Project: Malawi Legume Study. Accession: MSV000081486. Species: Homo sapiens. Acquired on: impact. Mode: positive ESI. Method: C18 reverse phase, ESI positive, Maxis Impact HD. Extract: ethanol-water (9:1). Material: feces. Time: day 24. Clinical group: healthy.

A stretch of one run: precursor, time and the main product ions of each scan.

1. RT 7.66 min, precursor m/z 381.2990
FAINT: m/z 87.043	167.033	168.018	203.024	288.940	313.202	338.944	339.172	359.341	367.969
MODERATE: m/z 97.103	168.090	184.076	217.215	225.045	264.264	280.984	295.126	321.199	331.221	338.342	347.258	365.333	379.178	379.234
INTENSE: m/z 109.103	381.296

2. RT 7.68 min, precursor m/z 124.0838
MODERATE: m/z 112.040
INTENSE: m/z 124.087

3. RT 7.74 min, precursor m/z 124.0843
FAINT: m/z 124.167
MODERATE: m/z 123.091	124.039
INTENSE: m/z 124.087

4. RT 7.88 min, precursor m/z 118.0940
INTENSE: m/z 76.934	94.945

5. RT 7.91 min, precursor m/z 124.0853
FAINT: m/z 92.950	95.085	116.975
INTENSE: m/z 124.087

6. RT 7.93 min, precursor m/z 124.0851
FAINT: m/z 119.952
MODERATE: m/z 115.964	116.972
INTENSE: m/z 124.087

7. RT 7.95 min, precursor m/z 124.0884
FAINT: m/z 78.035	83.058	115.967	116.975
INTENSE: m/z 124.088

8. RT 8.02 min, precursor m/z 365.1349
FAINT: m/z 154.998	241.095	305.112	324.176
MODERATE: m/z 149.014	151.100	226.949	249.716	363.180
INTENSE: m/z 365.135

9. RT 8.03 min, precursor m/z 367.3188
FAINT: m/z 98.974	121.102	168.071	209.141	243.096	263.204	265.099	298.100	306.182	311.251	322.788	337.047	340.805	365.187
INTENSE: m/z 365.136	367.317

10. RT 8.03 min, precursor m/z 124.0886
FAINT: m/z 83.060
MODERATE: m/z 107.061
INTENSE: m/z 124.087

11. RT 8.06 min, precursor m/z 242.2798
INTENSE: m/z 83.086	202.999	214.006

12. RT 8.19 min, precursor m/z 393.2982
FAINT: m/z 264.263	391.247
MODERATE: m/z 81.036	90.976	150.022	163.071	163.151	167.037	179.066	239.908	281.173	317.290	379.951	391.192
INTENSE: m/z 149.023	393.294
